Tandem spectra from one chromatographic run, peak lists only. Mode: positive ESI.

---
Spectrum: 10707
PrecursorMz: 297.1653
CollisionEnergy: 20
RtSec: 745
mz: [73.0006, 121.0971, 180.1007, 61.9121, 65.9162]
intensity: [100, 51, 48, 12, 12]

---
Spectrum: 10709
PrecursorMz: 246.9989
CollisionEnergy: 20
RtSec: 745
mz: [119.0871, 43.0527, 109.0970, 81.0694, 141.0693, 57.9338, 42.9558, 99.7454, 141.0975]
intensity: [100, 90, 79, 64, 64, 57, 15, 15, 15]

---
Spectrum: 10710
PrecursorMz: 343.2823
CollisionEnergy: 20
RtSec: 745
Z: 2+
mz: [43.0536, 56.0478, 151.1311, 60.0815, 151.0749, 326.0656, 144.0774, 163.0734, 345.1485, 283.2624, 285.2740, 256.2589, 184.0713, 345.2005, 325.0360, 281.2398, 42.0938, 230.4949, 276.1078, 300.9330, 304.8062, 448.8019, 458.6580, 460.2650, 512.3013, 614.7549]
intensity: [100, 83, 83, 80, 61, 61, 57, 57, 57, 50, 46, 40, 37, 33, 24, 14, 13, 13, 13, 13, 13, 13, 13, 13, 13, 13]

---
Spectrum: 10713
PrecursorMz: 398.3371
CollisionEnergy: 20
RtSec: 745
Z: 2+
mz: [45.0328, 184.0722, 264.2650, 61.0384, 57.0699, 45.0440, 43.0546, 327.1110, 57.0322, 121.1007, 110.1125, 121.0655, 337.1127, 125.0001, 616.6157, 371.2038, 380.2774, 127.1468, 41.0381, 381.1665, 136.1167, 262.2519, 265.2701, 233.1002, 339.1602, 339.1532, 153.0194, 248.2658, 279.3718, 121.0849, 41.8525, 74.8137, 81.4332, 167.5532, 237.8957, 246.5967]
intensity: [100, 40, 28, 25, 17, 16, 16, 16, 14, 14, 13, 12, 12, 11, 11, 10, 10, 10, 10, 9, 9, 9, 9, 9, 9, 8, 7, 7, 5, 3, 3, 3, 3, 3, 3, 3]

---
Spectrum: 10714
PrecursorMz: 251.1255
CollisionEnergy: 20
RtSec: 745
mz: [43.0173, 209.1153, 153.0523, 41.0373, 139.0394, 69.0703, 210.1202, 44.9963, 65.0370, 68.0569, 43.0549, 140.0413, 135.0435, 211.2362, 45.0325, 211.1246, 53.0022, 210.2294, 209.0808, 209.2112, 57.9473, 69.5900, 108.6624, 126.1047, 127.2369, 186.0978, 216.5388]
intensity: [100, 72, 35, 34, 32, 23, 21, 20, 20, 17, 16, 16, 14, 14, 13, 13, 11, 10, 7, 4, 3, 3, 3, 3, 3, 3, 3]

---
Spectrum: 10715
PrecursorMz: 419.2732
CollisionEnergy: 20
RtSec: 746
mz: [419.2742, 143.0834, 243.1334, 55.0531, 70.0734, 233.1277, 97.0623, 155.0085, 184.0705, 177.1634, 71.0838, 243.1779, 89.9371, 217.0300, 148.1237, 155.0774, 225.1660, 254.0465, 171.0607, 283.2596, 283.1718, 301.1355, 145.1198, 316.1553, 347.2275, 264.2364, 43.0532, 251.8170, 300.1320, 353.2572]
intensity: [100, 26, 21, 21, 20, 20, 19, 18, 18, 17, 16, 15, 13, 13, 13, 11, 11, 11, 11, 11, 10, 10, 10, 10, 10, 5, 4, 3, 3, 3]

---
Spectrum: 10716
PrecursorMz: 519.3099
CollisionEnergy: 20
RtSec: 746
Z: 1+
mz: [519.3076, 269.2278, 137.1302, 382.1244, 409.1651, 43.0579, 59.0486, 320.1195, 230.0303, 281.8221, 293.1797, 395.0650, 419.1962, 487.9951, 510.5952]
intensity: [100, 43, 36, 34, 34, 32, 28, 28, 25, 21, 19, 18, 14, 7, 6]

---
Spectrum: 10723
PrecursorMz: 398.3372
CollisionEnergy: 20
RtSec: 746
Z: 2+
mz: [45.0333, 264.2669, 184.0717, 43.0559, 124.9979, 41.0386, 478.3215, 71.0852, 137.0971, 57.0714, 53.0381, 292.2310, 121.0628, 320.1158, 42.0418, 400.1041, 271.1560, 262.2509, 320.2573, 284.2921, 368.3899, 264.3201, 305.1600, 118.9190, 319.1895, 283.9053, 265.2636, 339.2338, 400.2402, 654.2539, 126.9675, 52.9007, 105.8432, 131.1924, 166.0632, 337.0523]
intensity: [100, 92, 90, 72, 72, 45, 33, 31, 30, 30, 28, 26, 25, 24, 24, 22, 21, 21, 19, 19, 18, 18, 18, 17, 17, 15, 13, 12, 12, 12, 9, 5, 5, 5, 5, 5]

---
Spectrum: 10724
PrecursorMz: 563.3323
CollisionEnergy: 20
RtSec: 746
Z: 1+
mz: [563.3376, 194.0539, 478.3176, 513.3376]
intensity: [100, 6, 5, 4]

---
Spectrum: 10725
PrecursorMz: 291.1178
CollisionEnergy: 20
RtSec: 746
mz: [121.1009, 219.9802, 187.0516, 147.1175, 141.8640, 71.9277, 173.1331, 167.0979, 60.0439, 205.1182, 173.9578, 48.9973, 160.9904, 205.0997]
intensity: [100, 98, 94, 87, 79, 75, 73, 71, 54, 46, 35, 19, 19, 19]

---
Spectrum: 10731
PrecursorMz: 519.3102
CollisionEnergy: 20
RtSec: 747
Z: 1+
mz: [519.3083, 180.1006, 184.0714, 307.0602, 207.0603, 361.2716, 359.1038, 326.3034, 422.8695, 395.9917, 409.1598, 322.2992, 442.8813, 472.3577, 493.5505]
intensity: [100, 20, 20, 18, 16, 15, 13, 13, 10, 8, 8, 4, 4, 4, 4]

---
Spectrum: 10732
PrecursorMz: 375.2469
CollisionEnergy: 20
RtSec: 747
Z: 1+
mz: [375.2482, 299.1566, 135.0418, 264.1231, 274.2720, 83.0836, 356.0007, 145.0925, 209.0947, 193.0555, 149.0939, 95.0963, 107.9851, 202.9692, 344.7423]
intensity: [100, 32, 18, 12, 12, 11, 10, 9, 8, 8, 7, 3, 3, 3, 3]

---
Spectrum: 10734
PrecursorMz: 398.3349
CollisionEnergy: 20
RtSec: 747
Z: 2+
mz: [45.0334, 184.0696, 262.2488, 57.0683, 264.2651, 124.9997, 114.0626, 195.0095, 121.0696, 277.0824, 43.0536, 277.8842, 91.0536, 271.1523, 296.2936, 363.2408, 400.3715, 278.9673, 73.0311, 56.0487, 81.0717, 306.0500, 379.1865, 327.0402, 126.1262, 472.2447, 360.0558, 431.1816, 70.2794, 45.4340, 95.2773, 208.9600, 252.4509, 357.2921, 734.3999]
intensity: [100, 45, 44, 40, 38, 37, 26, 25, 24, 24, 22, 21, 19, 18, 18, 18, 18, 17, 16, 15, 15, 13, 11, 10, 10, 10, 8, 8, 4, 4, 4, 4, 4, 4, 4]

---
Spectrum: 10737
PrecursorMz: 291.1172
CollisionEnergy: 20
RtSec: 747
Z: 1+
mz: [219.8534, 55.0160, 71.0835, 81.0680, 120.0888, 291.1146, 86.0947, 250.2432, 284.1228]
intensity: [100, 91, 89, 76, 64, 64, 40, 16, 16]

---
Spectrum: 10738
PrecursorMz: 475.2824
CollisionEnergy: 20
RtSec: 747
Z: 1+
mz: [475.2839, 271.1989, 290.0994, 136.9298, 394.2749, 239.9968, 287.1437, 301.1408, 329.1212, 450.1778, 189.9691, 339.1509, 299.1914, 416.3076, 128.0611, 169.0965, 215.0037, 324.0934, 346.8145, 55.9523, 286.9673, 341.6849, 420.9328]
intensity: [100, 12, 12, 11, 11, 9, 9, 8, 8, 8, 7, 7, 7, 7, 6, 6, 5, 5, 5, 2, 2, 2, 2]

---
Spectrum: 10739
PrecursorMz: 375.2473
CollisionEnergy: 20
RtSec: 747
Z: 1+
mz: [375.2468, 101.0780, 327.1426, 81.0694, 239.2067, 148.0022, 126.8768, 310.1502, 298.1397, 299.1632, 218.0355, 306.2725, 323.2028, 333.9891, 347.3796]
intensity: [100, 21, 13, 13, 12, 12, 11, 10, 8, 8, 8, 7, 2, 2, 2]

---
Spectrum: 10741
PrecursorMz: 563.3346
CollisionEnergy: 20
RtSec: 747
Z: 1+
mz: [563.3333, 427.8259, 323.1494, 519.0183, 339.1500, 246.9973, 200.0979, 369.1054, 419.2265, 162.0227, 518.2919, 350.0213, 269.1763, 255.0309, 169.0521, 365.1776, 511.9958, 511.5474, 145.1135, 162.9588, 426.5234, 515.0085, 525.0009]
intensity: [100, 11, 10, 10, 8, 8, 8, 7, 7, 6, 6, 6, 6, 5, 5, 4, 4, 3, 2, 2, 2, 2, 2]

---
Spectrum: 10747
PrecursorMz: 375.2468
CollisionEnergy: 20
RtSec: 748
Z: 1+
mz: [375.2474, 299.1635, 79.0527, 249.1077, 149.9972, 317.1705, 338.3383, 110.8557, 168.9109, 272.0201]
intensity: [100, 22, 19, 18, 10, 10, 9, 2, 2, 2]

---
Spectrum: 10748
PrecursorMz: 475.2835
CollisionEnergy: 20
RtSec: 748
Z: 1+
mz: [475.2839, 107.0477, 417.7780, 438.8293, 154.0765, 305.1544, 432.8041, 222.9859, 264.0414, 301.0938, 57.0720, 331.1741, 210.0410, 312.8954, 81.1073, 202.1326, 338.1699, 356.0573]
intensity: [100, 15, 11, 11, 11, 10, 10, 9, 9, 8, 8, 7, 6, 3, 2, 2, 2, 2]

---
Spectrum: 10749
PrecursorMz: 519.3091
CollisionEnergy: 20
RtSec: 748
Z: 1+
mz: [519.3088, 329.7893, 82.9435, 426.3131, 111.0738, 438.1280, 180.1023, 215.0881, 343.2519, 425.2974, 161.0564, 129.0695, 251.1438, 342.2133, 502.1458]
intensity: [100, 12, 11, 11, 9, 7, 7, 7, 6, 6, 6, 5, 5, 3, 2]

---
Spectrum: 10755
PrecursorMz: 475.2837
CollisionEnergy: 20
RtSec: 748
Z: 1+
mz: [475.2833, 210.0796, 278.3118, 321.2356, 358.0236, 301.2510, 208.9916, 284.2631, 358.0763, 98.9919, 47.0456, 57.0368, 68.8864, 386.2831, 451.3627, 466.8774, 468.8390]
intensity: [100, 7, 7, 7, 6, 5, 5, 4, 3, 3, 1, 1, 1, 1, 1, 1, 1]

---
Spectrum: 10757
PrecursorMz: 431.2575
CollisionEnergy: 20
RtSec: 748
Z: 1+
mz: [431.2587, 199.1451, 233.1874, 348.0269, 287.1382, 169.0151, 163.0731, 221.1498, 203.0338, 413.2671, 246.9963, 334.0981, 379.0626, 124.0236, 364.7459]
intensity: [100, 21, 11, 10, 10, 9, 9, 9, 8, 7, 6, 4, 3, 2, 2]

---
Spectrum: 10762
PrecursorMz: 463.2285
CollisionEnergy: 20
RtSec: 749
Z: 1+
mz: [191.1051, 287.2003, 288.2043, 205.1183, 165.0906, 55.0548, 149.0600, 391.1882, 337.1587, 192.1062, 367.1340, 73.0301, 131.0321, 141.0157, 150.0591, 123.0067, 463.2276, 103.0366, 131.0488, 206.1272, 381.0608, 161.0587, 275.1025, 159.0246, 417.2226, 349.1276, 95.0092, 327.2225, 345.1240, 349.2035, 85.0278, 217.1236, 346.1361, 281.1218, 446.0175, 54.0142]
intensity: [100, 98, 58, 57, 56, 50, 47, 43, 40, 36, 36, 34, 32, 29, 28, 27, 24, 24, 24, 24, 22, 22, 21, 20, 19, 17, 17, 17, 17, 17, 16, 15, 15, 14, 9, 6]

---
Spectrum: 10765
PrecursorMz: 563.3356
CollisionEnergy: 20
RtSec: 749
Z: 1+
mz: [563.3338, 406.2718, 77.9665, 475.2900, 363.0573, 135.1148, 172.8637, 545.3510, 266.9463, 160.9107, 177.2057, 259.0640, 332.3366, 336.7753, 371.7917, 396.2063]
intensity: [100, 23, 18, 15, 13, 12, 11, 11, 5, 3, 3, 3, 3, 3, 3, 3]

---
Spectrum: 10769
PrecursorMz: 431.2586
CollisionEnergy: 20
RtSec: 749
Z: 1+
mz: [431.2575, 286.1499, 121.0260, 148.1166, 45.0325, 151.0540, 42.0345, 232.9862, 412.2649, 43.0178, 279.2300, 343.0832, 168.8907, 262.1444, 409.9434, 313.2697, 331.1207, 415.3147, 311.2946, 69.9016, 283.1978, 168.1356, 357.9281, 376.7357]
intensity: [100, 22, 15, 13, 13, 11, 10, 10, 10, 9, 9, 9, 9, 8, 8, 6, 6, 5, 5, 4, 4, 2, 2, 2]

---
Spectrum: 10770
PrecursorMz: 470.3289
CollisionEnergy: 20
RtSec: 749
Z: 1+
mz: [171.1360, 172.1411, 155.0825, 45.0325, 57.0702, 417.3090, 162.9829, 260.0214, 117.0684, 69.0694, 184.1052, 342.2426, 133.0835, 228.9437, 315.1767, 184.0744, 295.2251, 453.2955, 187.9689, 204.8837, 295.0671, 397.3647]
intensity: [100, 37, 29, 25, 24, 23, 21, 21, 21, 17, 15, 15, 13, 12, 12, 11, 9, 9, 5, 4, 4, 4]

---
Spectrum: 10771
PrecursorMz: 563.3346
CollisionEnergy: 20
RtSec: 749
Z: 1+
mz: [563.3353, 519.1401, 247.0013, 121.0274, 271.0465, 525.6346, 44.0466, 561.3443, 465.3636, 526.8399, 306.9392, 386.2366, 388.1279, 292.3520, 394.8310, 398.3177]
intensity: [100, 10, 9, 8, 8, 8, 7, 7, 6, 6, 5, 4, 3, 2, 2, 2]

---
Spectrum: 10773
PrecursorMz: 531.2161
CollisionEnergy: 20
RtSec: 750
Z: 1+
mz: [531.2119, 163.9913, 291.2300, 361.1167, 71.0858, 313.8513, 120.0874, 45.0332, 280.2520, 309.1824, 290.2190, 389.2975, 264.9845, 356.2742, 292.2955, 209.1148, 359.1931, 489.1679, 199.1451, 148.9043, 200.1508, 311.2775, 121.0987]
intensity: [100, 37, 33, 32, 29, 29, 29, 28, 28, 25, 24, 24, 23, 23, 22, 19, 19, 19, 18, 15, 15, 15, 13]

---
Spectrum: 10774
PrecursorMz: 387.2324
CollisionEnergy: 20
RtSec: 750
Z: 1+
mz: [387.2321, 184.0709, 83.0679, 112.0236, 43.0537, 228.0976, 283.2593, 335.2343, 125.0007, 371.2556, 53.0012, 95.0838, 251.2507, 273.0086, 256.0344, 102.8569, 107.9851, 312.7602, 367.4163]
intensity: [100, 70, 34, 24, 23, 21, 21, 20, 20, 19, 19, 19, 16, 16, 16, 5, 5, 5, 5]

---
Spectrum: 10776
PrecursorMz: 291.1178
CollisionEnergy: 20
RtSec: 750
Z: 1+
mz: [81.0704, 55.0204, 43.0527, 213.1657, 169.9179, 255.1728, 291.1175, 245.1512, 233.1379, 288.1320]
intensity: [100, 76, 72, 56, 55, 54, 37, 25, 17, 13]

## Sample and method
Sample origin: Homo sapiens
Instrument: Bruker TIMS tof MS
Study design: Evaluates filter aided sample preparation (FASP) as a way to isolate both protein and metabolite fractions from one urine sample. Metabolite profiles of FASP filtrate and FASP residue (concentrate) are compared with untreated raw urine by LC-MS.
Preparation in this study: Urine centrifuged, passed through 10 kDa FASP membrane (filtrate and residue collected) or left untreated, water-diluted; reversed-phase C18 LC, Bruker timsTOF/QTOF, positive mode, auto-MS/MS.
Extract: FASP residue (concentrate)
Material: urine
Sample: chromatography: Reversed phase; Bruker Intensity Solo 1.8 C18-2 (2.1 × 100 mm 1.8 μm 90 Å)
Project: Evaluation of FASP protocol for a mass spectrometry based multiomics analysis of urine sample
